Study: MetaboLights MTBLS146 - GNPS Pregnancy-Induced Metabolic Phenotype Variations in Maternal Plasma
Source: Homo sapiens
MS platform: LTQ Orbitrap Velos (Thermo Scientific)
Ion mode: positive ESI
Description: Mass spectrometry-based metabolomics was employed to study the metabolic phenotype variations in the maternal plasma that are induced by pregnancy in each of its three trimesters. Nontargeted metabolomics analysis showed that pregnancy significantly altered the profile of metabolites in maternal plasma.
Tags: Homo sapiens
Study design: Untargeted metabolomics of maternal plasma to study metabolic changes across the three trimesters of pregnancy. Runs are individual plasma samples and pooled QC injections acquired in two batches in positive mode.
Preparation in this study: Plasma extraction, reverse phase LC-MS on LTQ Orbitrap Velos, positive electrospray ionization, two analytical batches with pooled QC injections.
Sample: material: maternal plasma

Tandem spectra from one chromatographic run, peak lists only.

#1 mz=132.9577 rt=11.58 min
87.0742 <9> / 88.0071 <5> / 88.9513 <96> / 89.9484 <5> / 101.0152 <100> / 102.1183 <1> / 105.0899 <29> / 116.0833 <2> / 119.0230 <2>

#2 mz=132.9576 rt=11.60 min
86.1158 <3> / 87.0891 <14> / 88.1186 <4> / 89.0361 <96> / 90.1108 <5> / 101.0611 <100> / 103.1329 <1> / 105.1172 <33> / 115.0782 <2> / 119.0487 <5>

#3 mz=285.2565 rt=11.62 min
135.1756 <38> / 149.1761 <60> / 161.1711 <34> / 163.1877 <28> / 175.1878 <62> / 189.1744 <100> / 201.1544 <18> / 203.1899 <89> / 215.2064 <32> / 229.2631 <34>

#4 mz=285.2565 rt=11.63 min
135.1440 <38> / 147.1491 <18> / 149.1664 <64> / 161.1429 <38> / 163.1899 <31> / 175.1366 <64> / 189.1495 <100> / 203.1685 <94> / 215.2090 <34> / 229.2362 <35>

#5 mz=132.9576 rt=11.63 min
87.1147 <7> / 88.0711 <3> / 88.9759 <88> / 90.0618 <3> / 91.0583 <6> / 101.0206 <100> / 103.0051 <2> / 105.1031 <30> / 119.0571 <2>

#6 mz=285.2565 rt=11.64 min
135.1605 <36> / 147.1281 <19> / 149.1788 <65> / 161.1417 <35> / 163.1560 <30> / 175.1558 <64> / 189.1583 <100> / 203.1541 <83> / 215.2028 <31> / 229.2061 <33>

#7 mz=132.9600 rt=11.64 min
87.0627 <8> / 88.0124 <4> / 88.9743 <90> / 89.9616 <4> / 91.0201 <8> / 100.9994 <100> / 103.1195 <3> / 105.0832 <31> / 115.1551 <4> / 119.1321 <4>

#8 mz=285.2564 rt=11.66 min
135.1281 <37> / 147.1289 <19> / 149.1486 <64> / 161.1428 <34> / 163.1761 <28> / 175.1783 <64> / 189.1566 <100> / 203.1801 <90> / 215.2000 <30> / 229.2238 <38>

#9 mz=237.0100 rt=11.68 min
179.0869 <11> / 181.1225 <6> / 191.0353 <6> / 192.9699 <66> / 204.9158 <67> / 207.0268 <100> / 208.0362 <9> / 209.0007 <51> / 219.1500 <12> / 223.0119 <8>

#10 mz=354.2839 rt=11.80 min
103.1152 <100> / 119.1601 <1> / 163.1626 <2> / 175.1020 <89> / 337.3122 <22>

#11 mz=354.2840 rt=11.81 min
103.1268 <100> / 163.1346 <2> / 175.1007 <85> / 337.2203 <23>

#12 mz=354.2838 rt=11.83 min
103.0886 <100> / 119.1564 <1> / 175.0788 <90> / 335.3050 <1> / 337.2304 <25>

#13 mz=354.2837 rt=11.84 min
103.1201 <100> / 163.1635 <2> / 175.0678 <86> / 336.6844 <4> / 337.3047 <22>

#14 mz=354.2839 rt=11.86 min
103.0972 <100> / 119.1564 <1> / 163.1520 <2> / 175.1080 <90> / 309.3156 <1> / 337.3441 <25>

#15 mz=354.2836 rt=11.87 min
103.1263 <100> / 119.0963 <1> / 163.1533 <2> / 175.1045 <88> / 267.1761 <2> / 308.2020 <1> / 322.2276 <2> / 325.3312 <1> / 336.2174 <3> / 337.3251 <25>

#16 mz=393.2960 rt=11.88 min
281.2052 <100> / 294.3663 <3> / 347.2745 <3> / 348.3035 <3> / 357.4199 <4> / 361.2983 <5> / 363.4112 <3> / 365.2772 <2> / 375.4265 <13> / 384.8021 <3>

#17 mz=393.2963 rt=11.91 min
281.2083 <100> / 281.9441 <3> / 333.3855 <2> / 337.1893 <3> / 347.3485 <5> / 348.2870 <5> / 361.2971 <5> / 363.1777 <2> / 375.3988 <19> / 384.3421 <4>

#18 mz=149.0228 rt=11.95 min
93.1144 <18> / 105.0949 <3> / 106.0751 <3> / 116.9717 <79> / 119.0051 <13> / 121.0323 <100> / 131.0717 <4> / 132.1744 <3> / 135.0326 <2> / 145.0299 <4>

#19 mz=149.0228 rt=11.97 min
85.1002 <6> / 105.1323 <2> / 116.9566 <100> / 119.0045 <15> / 121.0595 <86> / 122.1349 <4> / 129.1621 <3> / 133.8697 <2> / 135.1301 <2> / 145.0603 <3>

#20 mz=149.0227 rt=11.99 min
85.0841 <7> / 115.1045 <2> / 117.0478 <100> / 119.0154 <17> / 121.1265 <79> / 123.0514 <2> / 129.0874 <1> / 130.0969 <3> / 133.1685 <2> / 135.1536 <3>

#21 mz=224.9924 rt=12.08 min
167.0281 <12> / 168.1551 <96> / 180.1854 <8> / 181.0164 <41> / 193.0541 <6> / 194.9881 <15> / 196.9660 <100> / 207.2351 <5> / 209.0674 <6> / 210.1559 <8>

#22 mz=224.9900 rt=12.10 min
167.0185 <12> / 168.1562 <100> / 179.1907 <7> / 180.1570 <8> / 180.9899 <46> / 193.1263 <8> / 194.9726 <22> / 196.9646 <100> / 209.0537 <8> / 210.0900 <9>

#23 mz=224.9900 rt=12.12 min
167.0113 <14> / 168.1418 <97> / 179.1190 <4> / 181.0125 <36> / 193.1075 <8> / 194.9171 <20> / 196.9706 <100> / 207.0951 <6> / 209.0532 <7> / 210.1115 <7>

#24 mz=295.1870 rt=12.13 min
183.0797 <39> / 232.9194 <100> / 245.3055 <5> / 251.1697 <7> / 259.2386 <5> / 263.2982 <22> / 265.1663 <10> / 267.3230 <7> / 277.2859 <35> / 280.3257 <6>

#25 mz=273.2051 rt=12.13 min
111.1490 <4> / 129.0564 <6> / 143.0746 <79> / 161.0743 <100> / 215.2020 <5> / 227.1452 <4> / 228.1655 <4> / 229.2055 <6> / 230.1883 <4> / 241.1420 <18>

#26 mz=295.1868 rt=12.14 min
169.1264 <4> / 183.0435 <73> / 232.9174 <100> / 233.9949 <5> / 245.2540 <4> / 251.1110 <8> / 252.1992 <6> / 263.3087 <21> / 265.2071 <7> / 277.3288 <32>

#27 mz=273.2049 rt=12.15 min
111.1428 <4> / 129.1566 <8> / 143.0857 <72> / 161.0485 <100> / 215.1512 <4> / 228.1542 <3> / 229.1913 <3> / 230.1617 <3> / 231.2859 <2> / 241.1916 <21>

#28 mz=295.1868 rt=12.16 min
183.0897 <100> / 232.9208 <83> / 234.0329 <7> / 238.2640 <10> / 252.1676 <5> / 259.0973 <5> / 265.1279 <19> / 267.2310 <9> / 280.3167 <8> / 281.3039 <6>

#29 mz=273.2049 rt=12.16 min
111.1420 <4> / 129.0957 <9> / 143.0912 <75> / 161.0835 <100> / 215.2727 <2> / 227.1760 <3> / 228.2090 <3> / 229.2242 <4> / 230.1675 <3> / 241.1846 <16>

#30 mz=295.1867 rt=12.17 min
183.0595 <56> / 232.9123 <100> / 233.8841 <6> / 238.2386 <12> / 251.2025 <8> / 252.2049 <5> / 253.2538 <6> / 263.3143 <25> / 265.2350 <16> / 267.2969 <5>

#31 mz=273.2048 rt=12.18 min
111.0487 <5> / 129.0604 <7> / 143.0614 <80> / 161.0219 <100> / 215.2122 <3> / 227.1544 <3> / 228.1841 <4> / 229.2116 <4> / 231.1926 <3> / 241.1817 <17>

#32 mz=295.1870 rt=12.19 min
183.0526 <15> / 218.9849 <4> / 232.9027 <100> / 233.9868 <5> / 251.0416 <6> / 252.2388 <5> / 263.2679 <10> / 264.1520 <4> / 265.0946 <7> / 277.3278 <16>

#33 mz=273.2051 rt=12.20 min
129.0839 <8> / 143.0562 <82> / 161.0459 <100> / 215.1566 <4> / 216.2047 <5> / 227.1519 <6> / 228.1336 <5> / 229.1030 <6> / 230.1447 <6> / 241.1535 <18>

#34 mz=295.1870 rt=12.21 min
183.0409 <15> / 232.9097 <100> / 233.8570 <8> / 238.2997 <4> / 239.2841 <3> / 251.0579 <8> / 263.2424 <13> / 265.1319 <7> / 267.2293 <6> / 277.2971 <19>

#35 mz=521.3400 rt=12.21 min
258.2959 <4> / 443.4282 <4> / 444.4355 <1> / 503.5073 <100> / 504.2591 <8>

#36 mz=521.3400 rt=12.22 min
185.1977 <3> / 258.2402 <2> / 443.3798 <2> / 502.3725 <65> / 503.2252 <100> / 504.2214 <3>

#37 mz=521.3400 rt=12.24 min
185.1142 <2> / 502.6654 <100> / 503.3820 <29> / 504.0319 <2>

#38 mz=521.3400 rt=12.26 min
166.0794 <1> / 185.0897 <9> / 258.2139 <3> / 443.3629 <2> / 460.3566 <1> / 461.3456 <5> / 503.4120 <100>

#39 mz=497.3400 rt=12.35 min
185.1330 <4> / 258.2282 <1> / 478.6681 <100> / 479.5703 <58>

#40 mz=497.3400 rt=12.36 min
185.1186 <7> / 258.1660 <2> / 313.3800 <1> / 419.3367 <1> / 479.3594 <100>

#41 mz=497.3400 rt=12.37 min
184.0919 <99> / 185.0606 <8> / 258.1931 <2> / 479.3473 <100> / 480.0783 <3>

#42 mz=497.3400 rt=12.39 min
184.0993 <100> / 185.0732 <8> / 258.2106 <2> / 419.3502 <1> / 479.4167 <90>

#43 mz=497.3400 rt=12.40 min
184.0792 <24> / 185.0453 <2> / 478.5443 <100> / 479.3434 <33>

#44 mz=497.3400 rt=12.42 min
184.1177 <58> / 185.0973 <8> / 478.4301 <100> / 479.3919 <98> / 480.0768 <4>

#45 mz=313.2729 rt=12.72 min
103.1371 <5> / 123.1462 <25> / 125.1408 <7> / 137.1652 <14> / 151.1749 <8> / 165.1942 <6> / 221.2590 <10> / 239.2816 <43> / 257.3185 <100> / 281.3372 <10>

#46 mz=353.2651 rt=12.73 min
293.1261 <99> / 294.3082 <64> / 307.2913 <46> / 308.3600 <77> / 309.1722 <65> / 310.3463 <77> / 311.2519 <41> / 321.3432 <75> / 323.1357 <100> / 335.3474 <90>

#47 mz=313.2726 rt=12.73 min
103.1333 <6> / 109.1372 <36> / 123.1537 <24> / 137.1494 <15> / 151.1577 <8> / 165.2054 <5> / 221.2514 <9> / 239.2594 <45> / 257.3083 <100> / 281.2982 <11>

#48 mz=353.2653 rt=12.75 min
293.0927 <100> / 297.2190 <79> / 308.3195 <66> / 309.2953 <91> / 310.3456 <58> / 311.3077 <43> / 321.2849 <61> / 323.1139 <73> / 325.0147 <87> / 335.3951 <41>

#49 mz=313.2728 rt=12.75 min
95.0982 <37> / 97.1134 <12> / 109.1352 <31> / 123.1367 <24> / 125.1249 <7> / 137.1394 <14> / 151.1832 <8> / 239.2613 <42> / 257.2913 <100> / 281.3122 <17>

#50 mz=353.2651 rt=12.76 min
293.1224 <100> / 297.3079 <44> / 307.3100 <65> / 308.3190 <65> / 310.6916 <62> / 321.3198 <40> / 322.9523 <67> / 325.1718 <63> / 335.3171 <36> / 336.3665 <37>

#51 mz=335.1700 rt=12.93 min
169.0214 <11> / 223.1074 <13> / 225.0934 <12> / 237.1334 <69> / 251.1712 <9> / 279.1764 <9> / 283.2078 <19> / 285.2288 <16> / 329.2616 <24> / 331.2714 <100>

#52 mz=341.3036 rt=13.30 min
123.1329 <24> / 137.1448 <15> / 151.1487 <8> / 187.1173 <3> / 215.2390 <5> / 249.3044 <10> / 277.3348 <4> / 285.3535 <100> / 309.3558 <10> / 323.3461 <4>

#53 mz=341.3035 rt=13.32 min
109.1345 <100> / 111.1472 <65> / 123.1527 <93> / 137.1358 <47> / 151.1629 <22> / 165.1886 <17> / 215.2280 <18> / 249.2699 <37> / 267.3109 <100> / 309.2719 <34>

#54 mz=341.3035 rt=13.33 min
109.1344 <94> / 111.1432 <67> / 123.1277 <80> / 137.1527 <45> / 151.1732 <27> / 201.2569 <20> / 215.1828 <18> / 249.3138 <38> / 267.3372 <100> / 309.3439 <28>

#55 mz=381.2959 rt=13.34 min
269.1181 <34> / 283.2783 <60> / 321.3752 <46> / 325.2562 <32> / 335.3413 <38> / 336.3496 <100> / 338.2992 <24> / 349.2970 <63> / 362.8155 <26> / 372.4561 <81>

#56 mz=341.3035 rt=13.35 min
109.1434 <25> / 123.1194 <21> / 137.1136 <13> / 151.1324 <7> / 165.1500 <5> / 187.1294 <5> / 249.2799 <9> / 267.3131 <26> / 285.3247 <100> / 309.3095 <5>

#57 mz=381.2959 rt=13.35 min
210.0864 <34> / 283.3380 <31> / 321.3919 <79> / 325.1595 <44> / 335.2811 <34> / 336.3401 <100> / 337.2661 <19> / 338.3995 <18> / 349.3867 <58> / 372.1176 <28>

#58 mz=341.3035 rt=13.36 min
135.1740 <22> / 137.1764 <100> / 159.1955 <16> / 165.1938 <48> / 187.1993 <36> / 201.2277 <27> / 215.2679 <30> / 265.3295 <19> / 286.0294 <22> / 323.3636 <15>

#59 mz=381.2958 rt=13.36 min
210.1223 <35> / 283.3207 <37> / 307.2884 <24> / 325.2946 <18> / 335.3323 <35> / 336.3858 <100> / 349.3687 <92> / 363.4201 <47> / 371.3412 <25> / 372.3396 <55>

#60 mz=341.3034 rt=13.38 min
109.1450 <100> / 111.1526 <63> / 123.1388 <84> / 125.1559 <17> / 137.1500 <54> / 151.1854 <25> / 187.1315 <20> / 215.2372 <19> / 249.3118 <39> / 309.3035 <23>
